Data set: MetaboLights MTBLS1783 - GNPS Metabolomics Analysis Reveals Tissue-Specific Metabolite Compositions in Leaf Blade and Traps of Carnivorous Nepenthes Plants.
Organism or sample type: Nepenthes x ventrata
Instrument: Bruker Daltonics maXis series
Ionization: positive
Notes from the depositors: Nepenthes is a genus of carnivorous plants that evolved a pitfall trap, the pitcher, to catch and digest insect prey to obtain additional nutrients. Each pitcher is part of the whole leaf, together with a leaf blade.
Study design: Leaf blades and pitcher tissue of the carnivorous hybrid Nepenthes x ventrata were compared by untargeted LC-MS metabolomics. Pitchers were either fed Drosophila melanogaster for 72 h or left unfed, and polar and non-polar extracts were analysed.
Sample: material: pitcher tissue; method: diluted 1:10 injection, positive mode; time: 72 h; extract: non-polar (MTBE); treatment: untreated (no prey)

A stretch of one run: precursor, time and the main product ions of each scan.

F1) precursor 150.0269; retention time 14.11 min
65.039 (100), 121.036 (92)
93.033 (25), 122.028 (9)
122.044 (6), 64.909 (5)
150.027 (5), 109.879 (4)
59.949 (4), 79.052 (4)
53.002 (4), 108.078 (4)
111.043 (4), 75.929 (3)
75.023 (3), 123.115 (3)
64.031 (3)

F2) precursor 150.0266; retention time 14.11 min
65.039 (100), 121.037 (94)
122.042 (14), 93.034 (12)
150.026 (11), 111.043 (9)
120.077 (5), 123.043 (5)
94.048 (4), 74.016 (4)
111.070 (4), 51.024 (4)
66.042 (4), 90.114 (3)
120.966 (3), 122.097 (3)
53.001 (3)

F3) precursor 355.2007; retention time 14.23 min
91.053 (100), 86.097 (94)
355.202 (43), 92.058 (18)
263.144 (15), 75.049 (13)
162.055 (12), 89.063 (11)
78.110 (7), 133.087 (7)
191.178 (7), 90.978 (7)
232.113 (7), 248.156 (7)
263.243 (5), 91.982 (5)
113.059 (5), 69.069 (5)
307.863 (5)

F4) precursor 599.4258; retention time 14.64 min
599.428 (100), 203.053 (5)
200.147 (3), 75.100 (3)
431.353 (3), 135.115 (2)
329.238 (2), 123.115 (2)
459.705 (2), 83.082 (2)
90.976 (2), 428.304 (2)
339.139 (2), 581.514 (2)
597.414 (2), 261.026 (2)
468.964 (2), 349.867 (2)
534.286 (2), 495.695 (2)
334.179 (1), 566.658 (1)

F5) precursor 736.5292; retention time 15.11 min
736.535 (100), 133.983 (16)
253.063 (10), 226.953 (9)
350.209 (9), 232.895 (9)
176.023 (8), 90.975 (8)
194.805 (8), 339.135 (7)
350.941 (7), 376.896 (7)
232.942 (6), 335.046 (6)
482.317 (6), 311.297 (6)
450.195 (6)

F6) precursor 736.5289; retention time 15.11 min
736.537 (100), 482.309 (14)
320.254 (12), 171.141 (11)
241.202 (9), 90.977 (8)
323.089 (7), 157.982 (7)
449.296 (6), 240.044 (6)
523.105 (6), 392.925 (6)
734.565 (6), 59.060 (5)
150.102 (5), 467.894 (5)
615.357 (5), 670.767 (4)
164.919 (4)

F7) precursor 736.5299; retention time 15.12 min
736.534 (100), 382.218 (11)
164.032 (10), 556.468 (10)
323.738 (8), 311.126 (7)
637.859 (7), 172.030 (7)
329.073 (7), 464.772 (7)
59.060 (6), 123.119 (6)
611.270 (6), 590.900 (6)
179.069 (5), 320.257 (5)
404.877 (4), 465.884 (4)

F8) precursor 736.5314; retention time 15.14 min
736.532 (100), 90.976 (6)
718.517 (5), 394.971 (3)
216.037 (3), 232.910 (3)
616.815 (3), 465.219 (3)
597.854 (3), 320.258 (3)
432.249 (3), 510.311 (3)
521.073 (3), 557.487 (3)
290.294 (3), 676.525 (2)

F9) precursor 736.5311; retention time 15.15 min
736.535 (100), 734.929 (4)
471.344 (4), 482.306 (3)
259.927 (3), 138.132 (3)
730.118 (3), 101.094 (3)
242.928 (2), 601.840 (2)
261.136 (2), 665.503 (2)
483.259 (2), 600.847 (2)

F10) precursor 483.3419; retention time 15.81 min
483.343 (100), 123.148 (11)
123.118 (11), 140.003 (11)
171.098 (9), 59.061 (8)
346.941 (8), 226.144 (7)
330.173 (6), 215.181 (5)

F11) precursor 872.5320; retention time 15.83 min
146.981 (100), 621.489 (51)
745.484 (28), 746.479 (26)
804.548 (25), 872.541 (22)
599.500 (17), 87.095 (15)
622.485 (13), 805.552 (13)
90.974 (11), 465.241 (10)
600.511 (10), 502.329 (9)
511.892 (9), 170.969 (7)
591.837 (6), 692.797 (6)
123.118 (6), 623.616 (6)
747.500 (5), 804.724 (5)
623.481 (5), 869.555 (4)
147.985 (4), 370.261 (4)
806.555 (4), 444.262 (4)

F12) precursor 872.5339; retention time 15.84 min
146.981 (100), 804.554 (44)
805.552 (41), 621.489 (27)
745.475 (27), 746.475 (21)
599.513 (19), 86.097 (13)
622.489 (10), 546.952 (10)
600.509 (10), 748.563 (10)
807.785 (9), 623.503 (8)
814.522 (7), 806.995 (7)
807.574 (6), 640.488 (6)
265.234 (6), 409.805 (5)

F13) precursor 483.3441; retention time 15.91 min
483.345 (100), 80.948 (19)
140.962 (14), 107.085 (12)
442.852 (12), 179.105 (11)
421.081 (8), 178.117 (7)
59.059 (6), 288.922 (6)
227.028 (5)

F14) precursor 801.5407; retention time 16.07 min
801.549 (100), 521.302 (40)
522.312 (17), 499.315 (16)
621.471 (14), 127.040 (14)
172.980 (14), 402.900 (11)
189.157 (10), 687.337 (10)
146.983 (9), 599.492 (9)
288.976 (9), 597.485 (9)
677.808 (9), 465.233 (8)
395.110 (7), 449.191 (7)
459.758 (7), 337.261 (7)
647.375 (7), 622.479 (6)
90.977 (6), 338.286 (6)
777.122 (5), 521.367 (5)
580.602 (5), 683.163 (5)

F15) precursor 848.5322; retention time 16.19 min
146.981 (100), 721.487 (57)
780.556 (49), 597.486 (39)
848.535 (39), 86.097 (27)
722.487 (21), 575.510 (20)
164.991 (14), 384.939 (12)
598.476 (12), 479.000 (11)
775.880 (11), 87.105 (10)
443.249 (10), 163.147 (10)
723.483 (10), 367.099 (9)
724.119 (9), 801.408 (9)
562.848 (8), 781.544 (8)
782.764 (8), 632.775 (7)
728.704 (7), 553.203 (7)
524.317 (6), 767.748 (6)

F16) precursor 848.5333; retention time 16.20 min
146.982 (100), 597.484 (51)
721.470 (41), 86.096 (38)
780.551 (38), 848.540 (37)
781.552 (25), 722.476 (23)
576.506 (21), 45.036 (18)
598.496 (17), 86.110 (15)
781.695 (13), 501.306 (11)
263.233 (11), 319.261 (10)
782.706 (9), 723.492 (9)
575.511 (9), 783.574 (8)
465.227 (8), 147.982 (8)
536.817 (7), 281.051 (7)
509.073 (7), 788.547 (6)
546.852 (6), 597.334 (5)

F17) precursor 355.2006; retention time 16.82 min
91.053 (100), 86.097 (93)
355.203 (31), 90.976 (16)
263.138 (13), 75.105 (7)
97.064 (7), 247.150 (7)
84.083 (6), 178.089 (6)
112.077 (6), 264.145 (6)
95.087 (5), 133.084 (5)
146.062 (5), 58.065 (5)
80.950 (5), 115.036 (5)
59.061 (4), 81.082 (4)
221.039 (4), 92.056 (4)
87.098 (4)

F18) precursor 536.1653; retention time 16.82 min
281.052 (100), 73.046 (40)
299.061 (32), 503.108 (25)
147.068 (19), 504.106 (18)
91.057 (16), 326.968 (16)
265.023 (15), 149.046 (15)
341.014 (15), 297.076 (14)
74.054 (13), 282.047 (13)
521.136 (13), 520.140 (13)
135.079 (12), 167.052 (12)
207.028 (12), 150.047 (11)
215.130 (11), 283.033 (11)
59.065 (11), 225.045 (10)
301.069 (10), 82.947 (10)
223.055 (10), 111.081 (9)

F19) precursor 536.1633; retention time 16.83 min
281.051 (100), 299.062 (60)
147.064 (57), 149.044 (48)
91.057 (30), 344.980 (28)
503.103 (26), 415.033 (23)
167.058 (23), 73.046 (22)
536.170 (18), 417.035 (17)
345.972 (16), 282.056 (15)
300.063 (15), 326.971 (13)
335.155 (12), 504.117 (12)
239.102 (10), 359.026 (10)
69.002 (10), 205.123 (10)
519.139 (10), 207.032 (9)
123.078 (9), 151.045 (9)
283.040 (9), 301.061 (8)

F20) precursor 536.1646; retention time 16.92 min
281.051 (100), 299.061 (52)
73.047 (41), 149.045 (36)
167.057 (33), 326.965 (27)
503.105 (25), 148.066 (17)
221.083 (15), 282.053 (15)
416.036 (15), 207.037 (15)
519.141 (12), 267.013 (12)
536.163 (12), 162.020 (11)
283.027 (11), 134.174 (11)
327.964 (10), 329.955 (10)
300.064 (10), 417.031 (10)
257.160 (9), 203.176 (8)
505.100 (8), 147.068 (8)
189.165 (8), 506.105 (8)

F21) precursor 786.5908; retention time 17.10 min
184.073 (100), 786.597 (18)
124.999 (15), 185.077 (8)
107.037 (8), 158.966 (5)
208.142 (4), 133.984 (4)
124.829 (4), 128.059 (4)
433.261 (4), 552.815 (4)
636.003 (4), 546.831 (3)
514.957 (3), 269.213 (3)

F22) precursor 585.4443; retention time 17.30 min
585.449 (100), 243.135 (16)
80.947 (11), 477.084 (11)
568.455 (11), 320.270 (10)
244.136 (10), 326.894 (9)
552.451 (9), 59.062 (9)
348.306 (8), 235.163 (8)
419.895 (8), 439.801 (8)
567.442 (8), 104.990 (7)
511.366 (7), 537.437 (7)
443.904 (6), 277.214 (6)
473.324 (5)

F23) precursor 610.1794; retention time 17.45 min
355.066 (100), 266.998 (75)
73.047 (52), 610.185 (51)
281.051 (44), 147.065 (37)
239.094 (32), 221.083 (29)
400.985 (21), 356.074 (19)
326.967 (18), 357.069 (18)
149.042 (15), 340.179 (14)
227.043 (14), 151.038 (14)
300.065 (14), 223.079 (14)
300.824 (14), 133.033 (13)
222.087 (11), 348.979 (11)
577.127 (11), 285.009 (11)
286.007 (11), 302.072 (11)
542.006 (11), 355.118 (11)

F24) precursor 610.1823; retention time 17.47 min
355.070 (100), 266.999 (58)
73.047 (54), 221.083 (48)
147.066 (44), 610.183 (42)
299.061 (37), 281.052 (36)
149.045 (34), 91.056 (34)
239.095 (30), 356.072 (29)
222.084 (26), 167.055 (23)
285.009 (18), 357.069 (16)
282.049 (16), 200.955 (15)
225.039 (15), 92.058 (14)
326.966 (14), 73.069 (13)
74.047 (13), 268.998 (12)
258.928 (10), 59.070 (10)
207.031 (9), 353.401 (8)

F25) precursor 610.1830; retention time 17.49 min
355.071 (100), 73.047 (63)
610.181 (53), 281.051 (37)
285.011 (35), 356.070 (34)
267.000 (30), 149.044 (30)
91.057 (26), 147.065 (25)
400.985 (24), 221.085 (23)
239.097 (22), 299.063 (20)
167.055 (19), 222.086 (16)
74.052 (14), 326.966 (14)
577.117 (13), 357.066 (11)
286.009 (10), 220.944 (10)
300.056 (10), 371.102 (10)
418.991 (9), 131.033 (9)
223.083 (9), 468.203 (8)

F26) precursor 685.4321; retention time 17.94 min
685.436 (100), 341.017 (35)
221.083 (33), 73.046 (31)
359.030 (28), 149.044 (24)
281.049 (20), 429.085 (18)
239.095 (17), 147.065 (14)
285.010 (13), 430.092 (11)
355.075 (10), 343.014 (10)
222.090 (10), 207.032 (9)
267.003 (8), 87.065 (7)
153.004 (6), 74.047 (6)
342.018 (6), 73.066 (6)
225.044 (6), 167.057 (6)
223.075 (6), 168.060 (6)
91.058 (5), 150.050 (5)

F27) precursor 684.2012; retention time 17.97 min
73.046 (100), 429.086 (92)
341.019 (78), 221.087 (70)
359.027 (55), 225.042 (48)
355.071 (47), 266.999 (46)
684.206 (41), 147.066 (36)
430.090 (32), 149.045 (30)
207.031 (30), 299.062 (29)
267.999 (28), 91.057 (28)
239.095 (23), 342.021 (23)
216.921 (21), 285.011 (21)
324.988 (18), 281.050 (16)
223.064 (16), 431.085 (16)
168.055 (14), 240.096 (13)
301.060 (13), 445.123 (13)

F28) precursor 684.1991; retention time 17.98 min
73.046 (100), 341.016 (92)
429.091 (80), 684.204 (65)
355.071 (64), 225.042 (53)
147.065 (50), 281.048 (50)
359.026 (33), 342.016 (27)
285.011 (27), 221.087 (26)
167.054 (24), 266.998 (24)
239.095 (24), 430.094 (21)
149.046 (20), 357.068 (17)
400.985 (16), 360.040 (15)
282.052 (15), 299.063 (15)
92.057 (15), 150.045 (14)
301.061 (14), 361.025 (14)
431.084 (13), 343.000 (12)

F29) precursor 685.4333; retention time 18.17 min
685.436 (100), 149.046 (17)
285.009 (16), 341.019 (16)
73.045 (14), 359.025 (11)
194.939 (10), 281.054 (10)
221.231 (9), 90.915 (9)
361.018 (9), 239.098 (9)
355.075 (9), 90.975 (9)
560.420 (8), 279.092 (8)
207.028 (7), 216.924 (7)
243.169 (7), 166.071 (7)
266.992 (7), 256.939 (7)
299.061 (7), 431.071 (6)
269.998 (6), 295.107 (6)
553.500 (6), 228.022 (6)

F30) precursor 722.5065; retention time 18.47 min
59.061 (100), 60.061 (8)
85.105 (8), 240.960 (8)
551.327 (7), 553.327 (7)
444.942 (7), 667.597 (5)
549.334 (5), 703.124 (5)
685.435 (4)

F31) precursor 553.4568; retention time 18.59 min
553.458 (100), 89.060 (2)
91.053 (2), 90.976 (2)
294.007 (2), 339.195 (2)
209.075 (2), 507.945 (2)
299.163 (1), 221.106 (1)
246.869 (1), 86.095 (1)
529.347 (1), 421.358 (1)
483.838 (1), 528.915 (1)
551.503 (1), 478.410 (1)

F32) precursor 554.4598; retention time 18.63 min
554.462 (100), 80.949 (5)
224.958 (4), 367.201 (3)
146.928 (3), 292.912 (2)
485.363 (2), 133.099 (2)

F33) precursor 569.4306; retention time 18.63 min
569.435 (100), 90.976 (12)
172.984 (12), 71.083 (11)
366.925 (10), 240.967 (9)
245.231 (9), 84.080 (9)
284.288 (8), 226.950 (7)
157.109 (6), 246.115 (6)
311.326 (6), 114.097 (6)
220.977 (5)

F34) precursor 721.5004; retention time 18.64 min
59.060 (100), 721.511 (18)
226.955 (14), 495.268 (14)
573.739 (9), 90.976 (9)
240.966 (9), 470.428 (9)
440.205 (8), 455.860 (8)
299.019 (8), 427.206 (8)
466.465 (8), 362.928 (7)
551.323 (7), 314.912 (7)
324.219 (7), 227.200 (6)
535.313 (6), 194.966 (6)
582.867 (6), 718.521 (5)
607.380 (5)

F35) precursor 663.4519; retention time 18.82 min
495.265 (100), 439.206 (58)
663.453 (24), 551.336 (24)
496.273 (19), 383.141 (19)
607.387 (18), 307.111 (14)
440.207 (13), 327.082 (12)
384.143 (11), 84.081 (11)
552.345 (10), 130.162 (8)
107.966 (6), 439.279 (6)
149.134 (6), 174.127 (6)
235.145 (6), 143.118 (6)
57.072 (6), 363.176 (6)
386.951 (6), 268.299 (6)
554.913 (6), 604.509 (6)
497.279 (5), 332.981 (5)

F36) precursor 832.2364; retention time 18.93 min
355.070 (100), 221.085 (74)
281.049 (53), 832.240 (40)
147.066 (38), 341.020 (35)
239.095 (29), 356.074 (29)
326.965 (23), 282.051 (22)
149.045 (22), 357.066 (21)
400.985 (21), 266.998 (21)
223.081 (19), 342.023 (18)
415.037 (17), 225.044 (17)
222.087 (16), 417.028 (15)
416.036 (15), 207.032 (15)
208.031 (15), 226.950 (15)
299.062 (14), 73.046 (13)
240.088 (13), 80.947 (12)

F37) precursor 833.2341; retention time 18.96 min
355.069 (100), 299.060 (45)
281.051 (36), 356.067 (34)
341.016 (33), 415.033 (32)
73.046 (26), 221.085 (26)
266.999 (23), 147.066 (22)
149.044 (21), 359.023 (19)
207.033 (17), 400.982 (16)
503.100 (15), 429.098 (15)
167.056 (14), 416.038 (11)
285.006 (11), 239.095 (10)
282.050 (10), 357.069 (10)
268.995 (8), 287.010 (8)
222.083 (8), 300.064 (8)
219.056 (7), 268.005 (7)

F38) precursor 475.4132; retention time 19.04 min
107.049 (100), 149.059 (94)
163.109 (33), 205.119 (21)
150.065 (16), 167.071 (15)
121.059 (13), 200.956 (12)
59.060 (11), 57.072 (10)
123.057 (9), 379.247 (9)
74.034 (8), 447.898 (8)
306.236 (6), 256.943 (5)

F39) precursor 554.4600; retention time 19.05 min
554.462 (100), 267.009 (47)
121.064 (43), 348.980 (38)
59.060 (36), 83.049 (36)
158.965 (34), 427.902 (31)
495.184 (31), 495.257 (31)
263.167 (28), 233.158 (25)
226.947 (24), 537.559 (24)
73.028 (22), 517.453 (19)
128.956 (18), 142.087 (18)
153.056 (18)

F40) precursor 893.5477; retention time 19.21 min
539.243 (100), 540.245 (35)
615.269 (14), 893.551 (12)
541.251 (10), 469.238 (8)
193.120 (7), 480.842 (7)
541.219 (6), 319.188 (6)
539.099 (6), 501.466 (6)
135.067 (5), 614.246 (5)
444.928 (4), 616.273 (4)
353.981 (4), 616.341 (4)
227.023 (4), 439.355 (4)
570.264 (4), 397.177 (4)
498.486 (4), 253.974 (4)
275.244 (3), 542.214 (3)
443.236 (3), 683.747 (3)

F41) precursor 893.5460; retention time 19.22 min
539.241 (100), 540.243 (53)
893.549 (11), 538.893 (9)
615.254 (7), 528.218 (6)
541.240 (6), 614.249 (6)
583.228 (5), 319.301 (5)
872.681 (5), 891.713 (4)
555.229 (4), 586.238 (4)
235.152 (3), 385.910 (3)
240.969 (3), 538.941 (3)
762.558 (3), 616.262 (3)

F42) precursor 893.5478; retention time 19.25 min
539.240 (100), 540.243 (30)
615.265 (12), 893.550 (12)
540.277 (9), 541.248 (9)
255.986 (6), 370.208 (5)
109.091 (5), 537.228 (5)
804.352 (5), 290.894 (4)
583.234 (4), 735.434 (4)
796.803 (4), 571.275 (4)
617.126 (3), 227.197 (3)

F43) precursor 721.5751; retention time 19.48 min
59.060 (100), 721.580 (44)
397.278 (31), 436.183 (12)
252.965 (11), 698.849 (10)
133.980 (9), 205.089 (9)
226.955 (9), 254.980 (8)
351.002 (7), 396.266 (7)
469.285 (7), 192.916 (7)
439.830 (6), 563.248 (6)
398.276 (5), 540.190 (5)

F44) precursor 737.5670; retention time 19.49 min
737.576 (100), 735.409 (13)
112.057 (11), 158.968 (9)
313.120 (9), 212.134 (8)
495.266 (8), 386.185 (8)
204.074 (8), 270.981 (8)
218.915 (7), 583.128 (6)
156.949 (6), 200.957 (6)
622.048 (5), 410.864 (5)
486.931 (5), 487.327 (5)

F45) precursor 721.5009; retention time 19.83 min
59.061 (100), 721.494 (16)
59.048 (14), 240.964 (13)
80.947 (12), 89.058 (11)
209.072 (11), 244.951 (11)
306.160 (9), 437.120 (9)
495.271 (9), 603.875 (8)
312.940 (8), 419.252 (8)
632.450 (8), 128.953 (7)
324.999 (7), 158.998 (7)
216.927 (7), 158.963 (7)
663.228 (6), 204.955 (6)
301.210 (6), 274.005 (6)
635.003 (5)

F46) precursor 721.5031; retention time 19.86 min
59.060 (100), 232.894 (13)
397.273 (12), 90.977 (11)
347.290 (11), 506.241 (10)
107.965 (9), 659.362 (9)
719.424 (9), 495.266 (8)
572.121 (8), 172.986 (8)
702.429 (6), 518.901 (6)
595.044 (6), 689.638 (6)
703.506 (6), 214.963 (6)
420.943 (5), 721.507 (5)

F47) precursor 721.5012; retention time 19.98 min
59.060 (100), 283.015 (14)
215.051 (13), 721.496 (13)
251.150 (10), 488.984 (10)
253.197 (9), 216.922 (9)
260.968 (8), 548.821 (8)
663.435 (8), 199.093 (7)
397.273 (7), 516.868 (7)
585.264 (7), 298.916 (7)
384.782 (5)

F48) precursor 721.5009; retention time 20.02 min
59.061 (100), 721.500 (27)
226.955 (18), 397.279 (12)
329.212 (11), 289.104 (10)
104.991 (10), 58.976 (9)
399.936 (8), 200.955 (8)
452.103 (8), 564.361 (8)
240.967 (7), 186.998 (6)
572.808 (6), 128.951 (6)
392.224 (6), 410.937 (6)
196.015 (6), 661.478 (6)
464.880 (6), 434.898 (6)
538.780 (6)

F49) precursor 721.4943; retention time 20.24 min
59.061 (100), 60.057 (15)
227.201 (12), 311.993 (10)
365.969 (10), 109.100 (10)
651.221 (9), 230.939 (9)
432.852 (8), 448.874 (7)
164.932 (7), 673.893 (6)
449.837 (6), 398.004 (6)
591.855 (6), 465.898 (5)

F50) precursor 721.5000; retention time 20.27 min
59.061 (100), 721.507 (25)
226.949 (17), 59.073 (16)
177.108 (15), 418.163 (8)
719.557 (7), 345.167 (6)
80.947 (6), 460.850 (6)
343.053 (6), 526.969 (6)
397.276 (5), 426.441 (5)
499.749 (5), 422.879 (4)
607.586 (4)

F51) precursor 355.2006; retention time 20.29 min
86.096 (100), 91.053 (31)
355.202 (19), 263.141 (7)
84.079 (7), 59.063 (5)
64.979 (4), 87.099 (4)
87.043 (3), 90.975 (3)
119.084 (3), 296.162 (3)
111.045 (3), 79.984 (3)
81.031 (3), 158.083 (3)
